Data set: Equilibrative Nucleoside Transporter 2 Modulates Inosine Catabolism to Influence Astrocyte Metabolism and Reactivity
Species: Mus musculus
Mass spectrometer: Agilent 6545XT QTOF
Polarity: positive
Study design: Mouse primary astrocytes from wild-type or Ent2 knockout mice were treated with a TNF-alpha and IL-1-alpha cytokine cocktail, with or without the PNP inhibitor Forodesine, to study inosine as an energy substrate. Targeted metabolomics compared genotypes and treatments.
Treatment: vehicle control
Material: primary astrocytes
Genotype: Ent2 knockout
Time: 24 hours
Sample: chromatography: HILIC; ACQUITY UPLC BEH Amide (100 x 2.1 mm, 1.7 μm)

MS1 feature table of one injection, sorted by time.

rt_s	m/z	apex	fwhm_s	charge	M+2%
112	168.102	2.7e2	6	-	-
112	272.185	1.2e3	6	-	-
112	154.134	6.0e2	4	-	-
112	157.134	3.2e2	4	-	-
112	158.028	2.8e2	3	-	-
113	231.080	1.3e3	4	-	-
113	97.065	1.2e3	36	-	-
113	80.948	9.1e2	3	-	-
113	213.069	8.8e2	3	-	-
113	96.922	7.4e2	3	-	-
113	427.377	7.1e2	20	-	-
113	253.061	5.8e2	2	-	-
113	85.028	5.2e2	3	-	-
113	189.073	4.0e2	3	-	-
113	123.117	3.9e2	17	-	-
113	82.945	2.9e2	2	-	-
113	129.102	9.0e2	4	-	-
113	399.347	8.6e2	18	-	-
113	239.015	7.6e2	9	-	-
113	120.020	7.3e2	5	-	-
113	112.895	7.1e2	3	-	-
113	330.057	5.9e2	7	-	-
113	112.076	5.0e2	21	-	-
113	118.122	4.9e2	16	-	-
113	116.053	4.7e2	11	-	-
113	240.101	4.6e2	6	-	-
113	352.044	4.4e2	3	-	-
113	250.987	4.3e2	5	-	-
113	207.026	4.1e2	2	-	-
113	99.055	3.9e2	3	-	-
113	82.040	3.9e2	4	-	-
113	114.894	3.8e2	2	-	-
114	149.024	1.2e3	4	-	-
114	118.066	9.7e2	3	-	-
114	185.165	9.3e2	4	-	-
114	183.996	8.5e2	3	-	-
114	141.011	8.1e2	3	-	-
114	244.011	7.8e2	5	-	-
114	181.999	7.6e2	3	-	-
114	183.022	7.0e2	2	-	-
114	391.284	6.3e2	8	-	-
114	425.362	6.0e2	11	-	-
114	165.010	5.8e2	3	-	-
114	159.059	5.0e2	3	-	-
114	153.091	5.0e2	18	-	-
114	151.114	2.8e2	7	-	-
114	446.053	1.1e3	4	-	-
114	713.065	1.1e3	4	-	-
114	448.050	8.3e2	4	-	-
114	225.035	5.9e2	3	-	-
114	717.058	4.2e2	3	-	-
115	444.056	1.0e3	4	-	-
115	715.062	9.9e2	4	-	-
115	391.053	9.2e2	7	-	-
115	393.050	9.0e2	8	-	-
115	711.068	8.5e2	4	-	-
115	499.057	8.0e2	4	-	-
115	501.053	5.6e2	6	-	-
115	554.056	3.8e2	8	-	-
115	389.055	3.6e2	5	-	-
115	709.070	3.5e2	2	-	-
115	395.047	3.9e2	6	-	-
115	442.059	3.9e2	3	-	-
117	1192.089	5.1e2	13	-	-
119	1198.079	3.6e2	10	-	-
119	552.059	3.4e2	10	-	-
119	1190.091	3.0e2	11	-	-
120	1194.086	6.2e2	13	-	-
120	551.060	2.6e2	2	-	-
121	1196.082	5.2e2	13	-	-
121	69.114	3.2e2	3	-	-
123	124.041	9.4e2	14	-	-
123	553.058	3.6e2	9	-	-
124	71.037	1.0e3	15	-	-
125	194.070	6.4e2	15	-	-
125	126.037	6.2e2	15	-	-
125	230.046	1.4e3	14	-	-
125	143.063	9.3e2	14	-	-
125	73.034	4.0e2	14	-	-
126	181.038	1.3e3	15	-	-
126	90.061	1.0e3	13	-	-
126	196.067	9.4e2	10	-	-
126	342.044	6.6e2	15	-	-
126	289.040	6.3e2	10	-	-
126	249.070	4.9e2	12	-	-
126	246.170	3.7e2	3	-	-
126	336.053	1.2e3	16	-	-
126	107.087	1.1e3	15	-	-
126	234.041	8.6e2	13	-	-
127	124.076	5.1e2	3	-	-
127	110.045	9.0e2	6	-	-
127	93.019	4.9e2	5	-	-
127	142.122	3.4e2	5	-	-
128	233.004	1.1e3	3	-	-
128	290.002	8.7e2	5	-	-
128	343.005	8.2e2	5	-	-
128	291.999	5.3e2	5	-	-
128	119.035	5.0e2	5	-	-
128	358.979	4.8e2	3	-	-
128	360.976	3.2e2	4	-	-
128	112.051	1.3e3	6	-	-
128	399.347	9.4e2	22	-	-
128	345.002	7.0e2	5	-	-
128	288.005	6.4e2	5	-	-
128	185.993	6.1e2	5	-	-
128	186.954	5.8e2	5	-	-
128	236.999	5.7e2	5	-	-
128	85.910	5.6e2	24	-	-
128	197.973	5.3e2	5	-	-
128	199.970	5.0e2	5	-	-
128	235.002	4.8e2	4	-	-
128	347.961	4.3e2	3	-	-
128	244.154	3.8e2	5	-	-
128	285.102	3.3e2	2	-	-
128	193.122	3.1e2	10	-	-
129	111.044	4.8e2	21	-	-
129	204.925	4.6e2	4	-	-
129	199.983	4.5e2	18	-	-
129	82.914	3.4e2	21	-	-
129	81.913	3.4e2	4	-	-
129	349.957	3.3e2	2	-	-
129	106.066	3.3e2	8	-	-
129	80.948	9.6e2	13	-	-
129	109.101	6.8e2	22	-	-
129	188.951	6.4e2	5	-	-
129	425.362	5.5e2	19	-	-
129	202.927	5.0e2	4	-	-
129	314.092	4.7e2	3	-	-
129	313.096	3.6e2	5	-	-
129	216.032	3.4e2	8	-	-
129	135.081	3.4e2	13	-	-
130	81.070	1.1e3	28	-	-
130	427.377	7.8e2	21	-	-
130	78.985	5.3e2	16	-	-
130	615.403	4.3e2	5	-	-
130	165.054	4.0e2	12	-	-
130	226.107	3.8e2	11	-	-
130	74.060	3.6e2	4	-	-
130	400.350	3.1e2	3	-	-
130	115.002	2.8e2	3	-	-
130	211.135	2.7e2	3	-	-
130	85.028	1.0e3	10	-	-
130	95.086	9.0e2	43	-	-
130	96.922	8.3e2	12	-	-
130	232.128	4.6e2	7	-	-
130	402.233	3.1e2	3	-	-
130	169.133	3.0e2	4	-	-
130	318.938	2.9e2	4	-	-
131	231.135	1.0e3	8	-	-
131	196.168	2.9e2	7	-	-
131	102.055	1.3e3	6	-	-
131	183.077	1.3e3	6	-	-
131	86.990	1.2e3	5	-	-
131	171.059	7.1e2	4	-	-
131	57.034	6.5e2	4	-	-
131	80.050	6.4e2	6	-	-
131	239.186	6.4e2	8	-	-
131	154.033	4.2e2	4	-	-
131	121.040	3.6e2	6	-	-
131	114.894	3.5e2	10	-	-
132	216.116	1.4e3	8	-	-
132	73.011	1.2e3	5	-	-
132	315.111	1.2e3	5	-	-
132	90.037	5.8e2	6	-	-
132	144.011	3.9e2	4	-	-
132	139.032	3.5e2	4	-	-
132	127.112	3.3e2	4	-	-
132	105.070	3.3e2	5	-	-
132	98.006	3.2e2	2	-	-
132	104.057	3.1e2	3	-	-
132	158.027	2.7e2	3	-	-
132	170.045	1.3e3	5	-	-
132	239.046	6.9e2	4	-	-
132	210.050	6.6e2	6	-	-
132	157.043	6.5e2	7	-	-
132	137.070	5.5e2	10	-	-
132	82.945	4.1e2	13	-	-
132	141.101	3.0e2	2	-	-
133	70.066	1.2e3	7	-	-
133	243.040	5.5e2	5	-	-
133	89.042	4.9e2	8	-	-
133	179.079	4.7e2	4	-	-
133	149.060	3.7e2	4	-	-
133	131.049	1.0e3	6	-	-
133	156.048	5.2e2	9	-	-
133	173.081	4.6e2	7	-	-
133	190.016	4.4e2	6	-	-
133	82.998	3.6e2	3	-	-
134	110.035	7.6e2	14	-	-
134	124.086	5.1e2	19	-	-
134	79.054	1.2e3	11	-	-
134	93.070	1.1e3	12	-	-
134	112.895	8.7e2	13	-	-
134	142.065	4.4e2	4	-	-
135	189.073	9.9e2	7	-	-
135	147.988	9.5e2	5	-	-
135	118.065	5.5e2	6	-	-
135	125.096	3.6e2	3	-	-
135	158.084	2.5e2	5	-	-
135	130.065	8.0e2	6	-	-
135	247.074	7.1e2	7	-	-
135	124.076	6.7e2	7	-	-
135	297.154	6.0e2	7	-	-
135	129.102	5.6e2	19	-	-
135	121.064	3.6e2	10	-	-
135	83.085	3.6e2	20	-	-
135	89.059	3.5e2	17	-	-
135	98.920	3.2e2	9	-	-
136	95.060	1.2e3	7	-	-
136	168.065	1.2e3	4	-	-
136	117.058	3.8e2	5	-	-
136	143.073	3.0e2	4	-	-
136	253.075	1.2e3	4	-	-
136	205.097	1.0e3	6	-	-
136	240.043	8.7e2	5	-	-
136	251.982	5.9e2	19	-	-
136	144.081	5.9e2	5	-	-
136	196.054	5.0e2	4	-	-
136	195.138	4.7e2	25	-	-
136	249.061	4.0e2	3	-	-
136	111.055	3.9e2	8	-	-
136	447.344	3.6e2	17	-	-
136	133.085	3.4e2	4	-	-
137	154.133	6.7e2	15	-	-
137	242.128	6.5e2	16	-	-
137	421.328	6.2e2	19	-	-
137	156.077	5.9e2	4	-	-
137	227.095	5.2e2	5	-	-
137	136.075	3.6e2	11	-	-
137	167.107	8.9e2	43	-	-
137	182.081	5.3e2	18	-	-
137	288.289	4.7e2	43	-	-
137	154.086	4.5e2	36	-	-
137	181.125	3.1e2	9	-	-
137	303.144	2.9e2	3	-	-
137	250.987	2.8e2	10	-	-
138	291.070	1.3e3	13	-	-
138	174.038	1.2e3	10	-	-
138	85.065	4.3e2	42	-	-
138	155.108	3.9e2	22	-	-
138	109.039	3.4e2	6	-	-
138	211.135	3.4e2	9	-	-
139	253.129	5.8e2	6	-	-
139	124.025	3.7e2	2	-	-
139	118.122	5.0e2	17	-	-
139	326.091	4.1e2	8	-	-
139	74.096	3.5e2	6	-	-
139	275.110	3.2e2	4	-	-
139	152.107	2.8e2	6	-	-
140	94.065	4.5e2	31	-	-
140	395.089	4.2e2	9	-	-
140	114.092	4.0e2	7	-	-
140	196.169	3.7e2	3	-	-
141	139.075	6.8e2	15	-	-
141	355.118	6.8e2	10	-	-
141	307.044	6.4e2	10	-	-
141	156.048	3.8e2	4	-	-
141	215.138	3.7e2	5	-	-
141	359.126	3.3e2	8	-	-
141	358.136	3.2e2	9	-	-
141	204.116	8.7e2	4	-	-
141	99.044	7.4e2	37	-	-
141	449.359	3.2e2	13	-	-
141	173.075	3.0e2	2	-	-
141	58.996	2.7e2	3	-	-
141	225.206	2.7e2	5	-	-
142	250.080	1.1e3	4	-	-
142	114.066	1.0e3	42	-	-
142	303.185	9.3e2	8	-	-
142	126.001	4.1e2	4	-	-
142	162.021	4.0e2	5	-	-
142	219.042	3.7e2	4	-	-
142	165.091	2.7e2	5	-	-
142	246.067	1.3e3	4	-	-
142	306.049	1.2e3	4	-	-
142	168.011	9.6e2	4	-	-
142	228.098	8.9e2	4	-	-
142	213.032	8.1e2	4	-	-
142	199.054	5.6e2	4	-	-
142	266.075	5.5e2	9	-	-
142	102.001	5.3e2	4	-	-
142	183.082	4.5e2	3	-	-
142	102.056	3.8e2	2	-	-
142	413.264	3.4e2	7	-	-
142	137.070	3.2e2	3	-	-
142	129.066	3.2e2	2	-	-
143	100.040	1.0e3	5	-	-
143	98.006	9.9e2	3	-	-
143	128.016	8.2e2	5	-	-
143	222.084	7.5e2	4	-	-
143	101.071	7.4e2	5	-	-
143	322.022	5.1e2	5	-	-
143	247.056	5.0e2	3	-	-
143	102.091	4.3e2	6	-	-
143	173.037	3.9e2	3	-	-
143	206.090	3.6e2	2	-	-
143	377.184	3.3e2	2	-	-
143	118.013	3.2e2	3	-	-
143	170.119	3.2e2	8	-	-
143	82.065	7.8e2	37	-	-
144	90.055	9.9e2	4	-	-
144	109.076	8.8e2	17	-	-
144	122.096	6.8e2	18	-	-
144	324.007	4.7e2	4	-	-
144	163.096	4.4e2	3	-	-
144	202.107	1.0e3	5	-	-
144	223.021	7.6e2	4	-	-
144	184.097	6.0e2	6	-	-
144	82.998	3.7e2	18	-	-
145	98.975	1.3e3	27	-	-
145	159.060	6.2e2	4	-	-
145	231.084	6.1e2	5	-	-
145	103.040	5.9e2	9	-	-
145	135.082	3.9e2	5	-	-
145	130.142	8.9e2	16	-	-
145	157.169	4.5e2	40	-	-
145	87.045	4.0e2	8	-	-
145	142.142	2.6e2	5	-	-
146	183.102	5.1e2	41	-	-
146	194.118	9.9e2	42	-	-
146	152.070	6.1e2	23	-	-
147	144.927	1.3e3	9	-	-
147	113.115	4.8e2	15	-	-
147	160.901	4.0e2	10	-	-
147	176.066	3.9e2	9	-	-
147	143.027	3.8e2	5	-	-
148	233.059	3.4e2	3	-	-
149	169.061	5.6e2	4	-	-
149	162.014	4.6e2	3	-	-
149	519.381	2.9e2	6	-	-
149	202.180	7.1e2	45	-	-
149	209.054	6.4e2	4	-	-
149	204.226	5.6e2	16	-	-
149	156.029	4.9e2	3	-	-
149	292.096	4.8e2	2	-	-
149	247.074	3.5e2	7	-	-
149	143.154	3.5e2	7	-	-
150	183.003	1.1e3	4	-	-
150	76.997	1.0e3	10	-	-
150	125.015	8.3e2	3	-	-
150	275.979	7.0e2	4	-	-
150	281.988	6.2e2	12	-	-
150	182.001	5.8e2	4	-	-
150	116.071	5.4e2	35	-	-
150	155.070	4.9e2	19	-	-
150	228.006	4.8e2	5	-	-
150	297.962	3.8e2	5	-	-
150	129.010	1.4e3	4	-	-
150	69.070	1.3e3	9	-	-
150	94.041	9.6e2	4	-	-
150	155.026	8.5e2	3	-	-
150	106.066	8.5e2	5	-	-
150	107.050	7.9e2	6	-	-
150	141.011	7.7e2	3	-	-
150	155.008	7.5e2	3	-	-
150	108.056	5.0e2	3	-	-
150	497.022	4.6e2	3	-	-
150	228.193	4.1e2	36	-	-
150	196.143	4.1e2	29	-	-
150	234.091	3.9e2	18	-	-
150	243.133	2.8e2	3	-	-
151	198.197	8.4e2	16	-	-
151	233.014	5.9e2	9	-	-
151	337.142	5.2e2	21	-	-
151	131.007	5.0e2	4	-	-
151	102.091	3.7e2	4	-	-
151	232.030	3.6e2	4	-	-
151	499.019	3.4e2	2	-	-
151	110.096	8.1e2	20	-	-
151	147.169	6.9e2	19	-	-
151	96.081	6.6e2	42	-	-
151	115.076	5.9e2	41	-	-
151	148.039	4.1e2	2	-	-
151	169.133	3.1e2	6	-	-
152	156.077	6.0e2	3	-	-
152	172.181	4.0e2	7	-	-
152	80.050	3.4e2	3	-	-
152	125.071	7.7e2	44	-	-
152	180.077	4.7e2	2	-	-
152	134.118	4.2e2	10	-	-
152	128.125	3.6e2	4	-	-
153	150.058	1.2e3	9	-	-
153	96.056	5.4e2	3	-	-
153	114.092	4.0e2	9	-	-
153	99.099	4.0e2	20	-	-
153	103.040	3.8e2	2	-	-
153	87.026	3.6e2	4	-	-
153	87.045	3.6e2	9	-	-
154	389.997	6.5e2	2	-	-
154	100.022	4.8e2	2	-	-
154	205.993	4.8e2	2	-	-
154	259.166	4.6e2	3	-	-
154	451.167	4.5e2	3	-	-
154	175.053	4.4e2	2	-	-
154	237.036	3.9e2	3	-	-
154	204.086	3.0e2	9	-	-
154	157.043	4.8e2	2	-	-
154	391.073	4.6e2	2	-	-
154	90.111	3.1e2	6	-	-
155	217.028	9.9e2	3	-	-
